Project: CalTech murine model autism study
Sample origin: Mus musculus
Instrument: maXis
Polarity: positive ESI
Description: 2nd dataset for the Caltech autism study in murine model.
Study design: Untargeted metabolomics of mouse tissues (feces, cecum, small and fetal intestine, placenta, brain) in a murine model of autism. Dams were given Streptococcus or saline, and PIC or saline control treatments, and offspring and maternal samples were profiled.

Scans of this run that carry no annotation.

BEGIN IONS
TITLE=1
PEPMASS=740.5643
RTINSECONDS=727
90.9966 1
117.0897 2
137.1069 1
184.0712 4
185.1321 2
189.1392 1
200.1160 1
207.1377 1
259.0991 1
273.2329 1
306.2762 1
307.2861 1
308.2899 2
309.2914 2
361.2350 1
366.2885 1
367.3066 1
395.3562 1
433.2338 3
457.2258 2
494.3092 1
528.3616 2
551.7849 1
576.3627 1
578.5153 6
579.1429 1
579.5132 2
597.4366 2
597.4752 3
598.4914 3
663.3347 1
736.4549 1
737.6224 2
738.5068 4
738.5490 5
740.5649 100
END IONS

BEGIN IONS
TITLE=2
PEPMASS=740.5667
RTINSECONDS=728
99.0795 4
108.0845 7
121.0964 4
137.1083 4
171.1154 5
176.1349 3
183.0714 4
184.0742 4
211.0290 3
216.1673 3
219.9920 4
241.1625 5
260.0273 3
279.9692 3
284.1770 5
298.6917 4
306.2795 10
308.2959 11
309.1226 3
310.3080 6
313.2798 4
333.1981 3
337.2674 5
361.1945 4
403.1863 4
427.2786 3
433.2279 8
493.3744 3
578.5013 7
597.4896 6
598.4830 4
721.5008 4
737.4969 7
737.5365 5
738.5026 6
740.5640 100
END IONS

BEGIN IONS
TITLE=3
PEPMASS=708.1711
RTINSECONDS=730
87.0445 13
91.0582 7
117.0878 9
149.0454 11
167.0583 10
175.1272 8
223.0595 7
224.0640 12
225.0463 18
226.0482 7
226.0636 11
281.0542 8
286.0065 15
287.0030 8
299.0643 10
299.0949 8
301.0696 12
302.0593 10
355.0705 7
357.0687 21
358.0667 11
359.0215 15
361.0218 13
362.0286 9
372.1003 9
373.1004 11
374.1075 10
433.0803 7
447.1136 8
448.1255 12
566.5344 11
571.4720 24
705.2114 8
705.4481 7
705.5372 7
708.1677 100
END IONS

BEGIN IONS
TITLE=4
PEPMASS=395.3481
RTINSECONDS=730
107.0866 11
123.1193 11
139.1538 12
199.0202 11
209.1592 12
225.0424 15
231.9027 9
238.9679 16
258.9690 9
260.0367 8
265.1034 11
276.2812 11
279.1189 8
302.9974 10
307.1831 10
335.2808 10
350.1943 6
354.9773 14
355.7942 5
358.4366 5
379.3296 9
393.1834 7
393.2177 20
393.2889 8
395.3482 100
END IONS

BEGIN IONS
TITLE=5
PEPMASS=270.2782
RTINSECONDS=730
97.1006 85
210.2241 100
228.2748 73
268.2677 55
END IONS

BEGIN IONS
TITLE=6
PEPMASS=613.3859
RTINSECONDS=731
87.0421 4
99.1108 4
116.0386 5
155.0069 6
157.0767 4
165.0474 3
173.0165 7
180.0229 3
191.1427 4
198.0847 4
217.1004 3
223.2016 3
243.0619 5
261.1430 4
266.2191 4
289.2273 4
289.2861 3
294.2067 6
317.1249 4
351.3685 3
354.3317 4
398.2600 6
420.3254 3
425.3983 16
489.3230 3
523.3957 4
543.4766 5
591.8351 3
592.3920 4
592.4286 3
610.3417 6
610.3960 7
610.4362 9
611.3971 6
611.4602 6
613.3858 100
END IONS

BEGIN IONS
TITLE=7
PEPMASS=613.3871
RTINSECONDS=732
111.1180 2
145.0623 2
155.0093 5
157.1028 3
161.0247 2
184.0853 2
191.1844 2
217.1259 2
223.0861 2
223.2067 2
226.1672 2
227.1209 2
251.2651 2
267.1244 2
280.2288 2
287.2479 2
295.2477 3
399.2907 2
413.2791 3
413.3314 2
424.3639 5
425.3995 13
438.3959 3
442.3024 2
469.1723 2
505.3640 2
592.3995 2
597.5131 2
608.3574 2
609.3598 2
610.3413 6
610.4018 5
611.3691 2
611.4288 2
611.5185 2
613.3841 100
END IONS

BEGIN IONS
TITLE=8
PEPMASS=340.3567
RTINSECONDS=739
83.0849 5
85.0691 3
85.1015 4
88.0736 4
111.0806 7
123.0804 2
135.1137 3
137.0603 2
138.1032 3
149.1307 2
170.1238 2
191.0008 4
207.0423 3
213.1822 3
214.2217 2
223.2396 1
250.0588 2
254.2807 2
267.1971 3
280.1747 2
282.2501 2
284.2855 2
293.1339 2
295.2333 1
303.1488 2
304.1604 3
304.2959 1
321.3165 7
325.2002 3
338.3468 15
340.3585 100
END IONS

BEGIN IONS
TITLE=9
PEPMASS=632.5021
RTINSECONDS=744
151.0753 3
157.1254 1
164.0715 4
202.1221 5
205.1180 2
217.1428 1
233.1736 1
261.7051 1
294.1132 1
305.1157 2
306.1483 2
307.1556 1
310.1454 3
320.1620 2
321.1552 2
321.1818 1
322.1407 5
335.1533 1
336.1597 1
338.1771 6
349.1790 4
350.1788 6
351.1812 2
354.2066 2
366.2062 5
366.2655 1
367.2162 1
415.3525 2
588.4337 2
614.4803 2
615.4752 2
616.4723 60
617.4744 24
618.4752 3
630.4895 4
632.5041 100
END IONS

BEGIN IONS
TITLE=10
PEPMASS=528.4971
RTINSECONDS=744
110.0773 3
111.0701 3
111.1178 4
137.1311 2
142.0281 2
197.0788 2
219.2110 2
221.7915 3
223.2115 3
226.2527 4
227.2619 3
238.2528 4
240.2358 6
252.2693 12
253.2731 6
254.2480 4
254.2773 4
256.2634 9
257.2694 2
258.1639 3
270.2760 23
271.2709 4
284.2892 4
288.2870 6
289.2895 3
296.2640 3
300.2481 3
426.4496 3
471.2524 2
492.4760 22
493.4815 8
510.4911 44
511.4938 17
525.2864 3
525.4275 3
528.4993 100
END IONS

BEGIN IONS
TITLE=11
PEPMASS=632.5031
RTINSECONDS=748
151.0734 3
164.0706 4
174.0915 1
202.1236 11
232.2652 1
293.1166 2
306.1480 3
310.1411 3
320.1599 2
321.1715 3
322.1365 2
323.1531 2
324.1580 1
335.1522 1
336.1543 2
338.1356 2
338.1731 6
348.2570 3
349.1740 3
349.2387 1
350.1758 9
351.1756 2
366.2088 7
367.2042 3
430.3788 2
550.4172 2
576.4529 2
588.4245 2
589.4343 2
614.4899 2
615.4694 3
616.4718 61
617.4746 32
618.4800 7
630.4680 3
632.5018 100
END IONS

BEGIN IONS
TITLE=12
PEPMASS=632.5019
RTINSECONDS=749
87.0442 1
151.0744 4
164.0695 4
174.0905 2
189.0907 2
202.1206 9
217.1413 2
283.1180 2
294.1514 2
306.1478 4
310.1436 4
319.1562 2
320.1602 3
322.1392 3
324.1569 2
338.1722 7
349.1814 2
350.1783 7
351.1784 5
352.1905 4
353.1937 3
366.2032 7
415.3599 2
430.3589 2
431.3735 2
572.4431 2
588.4371 2
616.4728 62
616.5495 2
617.4775 23
618.4761 7
619.4776 2
629.4584 2
630.4130 2
630.4911 7
632.5022 100
END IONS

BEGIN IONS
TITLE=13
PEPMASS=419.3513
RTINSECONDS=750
125.0598 2
137.0575 2
141.0513 2
150.0147 2
153.0541 75
154.0563 6
384.6792 2
401.2843 2
417.3369 6
417.3665 5
419.3520 100
END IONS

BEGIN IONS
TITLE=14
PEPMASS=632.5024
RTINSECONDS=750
151.0751 4
164.0724 3
188.1106 2
202.1206 5
217.1475 4
283.1154 2
295.1226 2
306.1427 3
307.1563 3
308.2656 2
318.1477 2
320.1617 2
322.1441 6
323.1511 3
336.1589 7
337.1645 2
338.1737 7
348.1915 2
349.1425 2
349.1775 3
350.1724 5
354.2056 2
364.1876 2
366.2095 3
415.3544 2
588.4418 2
616.4725 77
617.4731 35
617.8375 2
618.4810 7
619.4782 2
629.4657 3
630.3966 3
630.4230 3
630.4885 4
632.5027 100
END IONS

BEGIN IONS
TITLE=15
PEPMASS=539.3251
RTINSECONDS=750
95.0840 15
109.0995 25
184.8880 15
191.0891 15
195.1018 12
227.0383 15
235.0537 13
251.2691 15
255.2267 11
279.3112 17
281.2926 29
282.2826 66
299.3045 14
305.0835 12
309.1005 17
365.1706 17
430.3949 13
441.2141 27
461.7569 15
468.3795 14
477.2494 19
477.3032 21
483.4608 13
497.2135 14
497.2789 100
498.2750 31
498.5004 15
499.2750 20
503.4653 12
536.4084 13
537.2762 14
537.3342 50
537.3922 14
537.4825 12
537.5321 55
539.3289 98
END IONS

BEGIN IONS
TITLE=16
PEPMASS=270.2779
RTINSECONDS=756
139.1094 7
173.1066 7
181.0918 7
227.2586 7
230.9869 8
231.1509 6
268.2692 7
270.2798 100
END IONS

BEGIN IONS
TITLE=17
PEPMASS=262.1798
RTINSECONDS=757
149.0620 8
151.9435 7
164.1001 8
189.0896 5
204.0768 8
225.0655 7
238.8763 6
246.1503 13
251.9133 6
262.1760 100
END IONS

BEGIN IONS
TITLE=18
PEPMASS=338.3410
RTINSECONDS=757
83.0861 7
85.1018 8
86.0592 9
97.0657 8
111.1193 6
117.9616 9
137.1336 9
147.1123 11
155.1830 13
156.1350 9
163.0670 8
163.1516 8
167.1413 7
168.1477 6
170.1565 18
180.0717 8
184.1695 7
198.0944 12
219.1017 6
219.1351 6
226.2235 7
241.2226 7
260.1821 7
265.1024 7
267.0658 8
275.1736 8
279.1398 8
298.3293 9
299.3189 7
321.2865 12
322.3327 9
323.0127 7
336.2153 8
336.2999 7
336.3227 8
338.3459 100
END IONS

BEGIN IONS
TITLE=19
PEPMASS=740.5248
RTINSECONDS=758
76.0742 3
87.0413 7
89.0653 4
107.9549 3
121.1020 5
126.0271 3
135.1195 4
175.1506 4
179.1781 4
184.0764 5
222.1331 3
262.2532 4
263.2373 8
291.2279 5
306.2768 20
307.2859 7
308.2954 11
309.2940 4
337.2737 4
338.2771 3
355.7495 3
383.9243 3
392.7756 3
433.2290 7
539.8602 3
545.3721 4
562.5167 5
599.0498 3
599.4382 8
599.5037 100
600.5075 36
601.4608 4
639.4147 3
733.4968 3
736.6056 4
738.5093 6
END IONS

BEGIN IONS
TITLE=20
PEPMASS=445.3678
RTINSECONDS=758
81.0704 16
85.0630 6
95.0512 6
95.0846 12
96.0874 6
97.1020 5
107.0834 5
111.1189 15
124.0833 5
135.1142 5
137.0581 12
139.0764 13
139.1143 5
140.0408 6
151.1485 5
161.1357 6
165.0524 9
165.1537 6
173.0680 6
181.1180 5
210.1799 5
219.1332 10
221.1156 5
225.1348 6
237.2332 6
263.1982 6
279.2184 6
289.2924 10
307.2999 17
308.2873 6
320.0299 5
384.2260 7
403.3473 8
427.3536 15
443.2159 5
445.3683 100
END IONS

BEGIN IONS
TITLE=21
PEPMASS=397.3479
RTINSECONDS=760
77.0472 5
83.0509 4
83.0852 5
93.0696 4
95.0841 4
97.0649 13
98.0716 5
107.0826 5
109.0633 11
109.1080 6
121.0662 4
123.0802 4
123.1216 4
132.0888 5
137.0918 9
149.0952 4
157.0855 4
161.0263 4
161.1267 4
167.0637 4
172.1195 5
177.1603 4
190.9214 5
193.0855 4
201.1119 4
211.0942 4
295.2390 4
339.1420 4
378.3086 4
379.3118 8
381.3662 4
395.1665 6
395.2191 4
395.3222 7
395.3463 10
397.3431 100
END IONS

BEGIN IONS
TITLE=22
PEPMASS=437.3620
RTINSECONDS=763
85.1010 82
99.1164 45
113.1318 30
127.1488 15
145.0993 15
151.0743 56
153.0891 18
163.0758 16
165.0900 100
177.0906 79
179.1048 32
181.0853 28
187.1111 18
191.1050 33
193.1223 19
195.0999 15
201.1292 14
205.1224 15
209.1168 16
219.1392 23
223.1287 15
233.1522 25
237.1460 30
251.1620 48
261.1844 14
265.1790 39
275.1988 15
279.1951 42
293.2132 31
307.2239 38
321.2410 38
335.2594 22
373.3102 52
391.3207 56
419.3509 44
437.3636 71
END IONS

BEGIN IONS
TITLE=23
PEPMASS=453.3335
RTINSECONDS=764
80.0198 5
137.0943 7
150.0677 5
157.0247 5
161.1418 7
167.0567 5
172.0995 4
187.0369 67
187.1514 6
188.0396 13
195.0659 6
201.9062 7
205.0502 7
205.1929 4
260.1689 5
277.1863 4
294.2090 4
296.1549 4
315.1525 6
335.1422 4
387.1699 6
388.7918 3
395.1693 4
397.1641 5
407.2208 4
411.0629 4
411.2677 4
414.3812 4
428.3681 3
442.7517 5
449.0280 6
450.2804 6
450.4868 6
451.1920 6
451.3260 5
453.3334 100
END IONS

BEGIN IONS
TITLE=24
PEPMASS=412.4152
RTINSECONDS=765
95.0830 5
123.0449 3
133.9312 4
149.1355 4
169.1973 5
172.9883 4
174.9100 4
177.0911 4
184.0643 4
191.1790 4
197.1297 3
205.1229 6
210.8143 3
215.1179 4
237.0399 5
247.1721 3
272.2422 4
292.2366 4
326.2432 4
368.3824 3
394.4059 6
396.4001 8
409.7711 3
410.3859 4
410.4752 2
412.4123 100
END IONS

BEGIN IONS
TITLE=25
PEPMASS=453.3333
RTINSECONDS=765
97.1005 3
99.0481 3
151.0699 5
160.0640 4
165.0864 4
171.9989 3
187.0369 44
187.0712 2
188.0317 4
188.0518 5
189.0336 4
223.0981 3
235.1227 2
256.8924 3
267.1154 4
271.1415 4
271.3163 2
280.1253 3
292.0952 3
294.1161 2
311.1411 2
359.2537 2
364.2246 3
372.2176 5
391.2352 3
397.2461 5
407.2029 3
410.2955 3
415.0335 4
450.2812 4
450.7768 3
451.2303 9
451.2849 4
451.3304 5
451.3657 5
453.3307 100
END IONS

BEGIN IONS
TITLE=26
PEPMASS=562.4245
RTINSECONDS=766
174.0903 2
238.1258 2
278.1111 4
279.1189 2
280.0962 4
282.2783 2
294.1123 17
295.1152 5
296.1213 3
308.1254 16
309.1309 5
322.1418 6
336.1607 2
337.1619 2
350.1747 4
351.1847 2
364.1879 3
365.1958 4
378.2057 11
392.2181 6
406.2409 6
420.2526 4
434.2655 3
448.2773 2
449.2888 2
462.2947 4
476.3198 2
477.3130 2
478.3108 2
504.3456 2
519.3639 2
546.3942 6
547.3939 4
559.3703 3
559.4683 2
562.4242 100
END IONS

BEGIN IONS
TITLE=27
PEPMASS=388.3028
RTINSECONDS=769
79.9345 4
81.0700 5
93.0703 5
106.0642 100
137.0604 9
138.0572 9
225.0438 3
234.9853 4
251.1330 3
269.0868 5
289.1812 4
319.1050 4
341.1970 3
362.8181 4
385.0896 3
386.2624 3
388.3051 3
END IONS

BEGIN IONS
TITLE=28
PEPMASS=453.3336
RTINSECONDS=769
83.0513 3
84.9188 3
89.0603 2
127.1481 4
135.0388 3
151.1095 2
175.0820 4
181.0839 3
187.0360 56
187.0961 2
188.0392 6
201.1607 2
205.0446 4
251.1418 2
261.1531 3
267.1775 2
283.0974 2
283.1719 5
298.0492 2
353.2246 1
379.1616 3
395.1732 2
406.2275 2
413.2784 3
433.1818 1
437.3244 2
446.5391 2
450.3661 2
450.4413 3
451.2141 2
451.2583 7
451.3525 2
453.3304 100
END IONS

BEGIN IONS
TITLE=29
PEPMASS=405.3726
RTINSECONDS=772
83.0802 9
85.1025 5
107.0876 6
111.0391 7
121.0555 7
127.1468 7
130.9999 4
133.0820 8
139.1541 8
149.1319 3
151.0722 5
154.0621 6
177.0893 3
179.0960 4
189.8954 4
251.1323 4
261.1491 6
277.1393 4
345.1490 5
349.1936 4
352.0497 5
354.6762 7
403.2126 8
403.3455 9
405.3703 100
END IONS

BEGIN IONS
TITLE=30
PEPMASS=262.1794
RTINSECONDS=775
100.0831 6
147.1155 8
162.0976 16
208.1273 7
229.1080 4
245.1523 8
246.1494 12
256.8939 11
262.1805 100
END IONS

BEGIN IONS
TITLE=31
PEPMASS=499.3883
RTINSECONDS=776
83.0839 5
121.1027 3
123.0416 4
151.0759 9
165.0531 6
165.0876 3
167.0687 31
168.0768 3
181.0825 4
187.0345 3
188.0422 4
189.0513 3
189.0795 3
193.0868 3
203.1031 3
207.1015 11
216.1374 4
221.1202 2
265.1375 2
269.2597 3
277.1855 3
279.1547 3
291.1977 3
293.1550 3
319.2276 3
353.1989 3
359.2914 3
413.3438 4
431.3522 100
432.3522 21
433.3500 4
452.3826 3
457.3452 3
496.3849 3
497.2327 3
497.2647 4
END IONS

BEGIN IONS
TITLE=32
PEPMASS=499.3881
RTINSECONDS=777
111.1116 2
113.0715 2
137.0617 3
139.0754 4
151.0775 9
161.0618 3
165.0562 3
165.0916 6
167.0686 20
171.1165 2
175.0753 4
175.1105 3
179.1095 4
187.0364 5
188.0458 2
203.1027 6
217.1237 4
221.1130 2
255.1621 2
306.8528 3
404.3267 2
413.3342 5
431.3523 100
432.3528 21
433.3659 3
455.3362 5
456.3365 4
END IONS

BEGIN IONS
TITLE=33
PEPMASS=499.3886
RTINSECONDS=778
81.0702 6
87.0473 3
101.9866 4
124.0821 3
126.0239 3
137.0571 6
141.0201 3
165.0532 4
165.0926 4
167.0699 27
177.0867 6
187.0366 4
188.1149 3
191.1106 2
193.0800 3
195.1013 4
203.1111 3
205.0392 3
207.0791 4
207.1013 5
216.1351 3
221.1844 3
227.0058 3
231.1296 2
333.2433 4
361.2768 3
388.2983 3
413.3458 3
431.3518 100
432.3538 16
440.9911 3
454.3549 5
455.3323 9
480.3681 2
496.3089 3
497.2215 3
END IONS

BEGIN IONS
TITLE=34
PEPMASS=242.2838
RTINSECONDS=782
99.0845 9
168.0585 7
182.1830 11
202.9752 8
213.0656 10
226.1733 6
242.2813 100
END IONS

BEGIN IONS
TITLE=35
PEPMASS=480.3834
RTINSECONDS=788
148.0763 2
174.0926 3
175.0990 2
176.1058 3
190.1208 6
202.1208 7
203.1223 2
218.1532 100
219.1553 17
220.1569 2
478.3587 3
480.3872 22
END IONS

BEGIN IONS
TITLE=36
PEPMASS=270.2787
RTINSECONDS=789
175.9883 7
191.9846 3
205.1613 6
212.1627 6
227.2555 7
268.2658 7
270.2776 100
END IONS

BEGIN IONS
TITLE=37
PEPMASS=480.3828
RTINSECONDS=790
87.0434 3
93.0701 5
123.0397 5
148.0773 7
149.0816 3
150.0900 2
162.0851 4
171.0314 3
177.1056 2
189.0002 2
192.0931 3
202.1189 4
209.0785 3
218.0314 2
218.1545 100
219.1550 21
222.2271 3
287.1801 4
309.1570 2
327.9505 3
355.2526 3
393.2638 3
478.3236 2
478.4467 3
480.3865 17
END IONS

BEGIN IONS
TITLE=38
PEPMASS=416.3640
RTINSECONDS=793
79.0419 2
102.0888 2
119.0818 2
121.0685 2
123.0805 4
149.0974 2
150.0665 17
151.0524 2
151.0750 64
152.0805 4
159.0810 1
177.0912 6
189.1743 2
191.1081 15
192.1056 2
205.1228 4
209.1013 1
219.1362 2
261.1830 1
291.2384 2
379.1384 1
398.2272 1
398.3865 1
416.3661 100
END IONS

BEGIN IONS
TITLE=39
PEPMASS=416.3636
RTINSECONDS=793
122.0715 3
123.0777 3
129.0575 2
150.0675 29
151.0749 75
152.0802 8
163.0776 2
163.1086 3
164.0839 3
169.0868 2
177.0854 3
191.1057 19
205.1239 3
397.3842 2
414.3414 2
416.3643 100
END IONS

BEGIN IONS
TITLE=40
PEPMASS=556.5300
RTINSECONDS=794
81.0710 1
95.0850 1
97.0996 1
109.1039 1
219.2110 2
254.2462 3
254.2835 4
266.2852 11
267.2782 2
284.2940 26
285.2935 4
302.3071 4
308.2969 1
310.2714 1
326.3039 2
502.5033 1
520.5098 12
521.5112 4
522.5052 1
536.5040 2
538.4296 1
538.5193 42
539.5235 16
540.5297 2
554.4121 2
554.5335 1
556.5306 100
END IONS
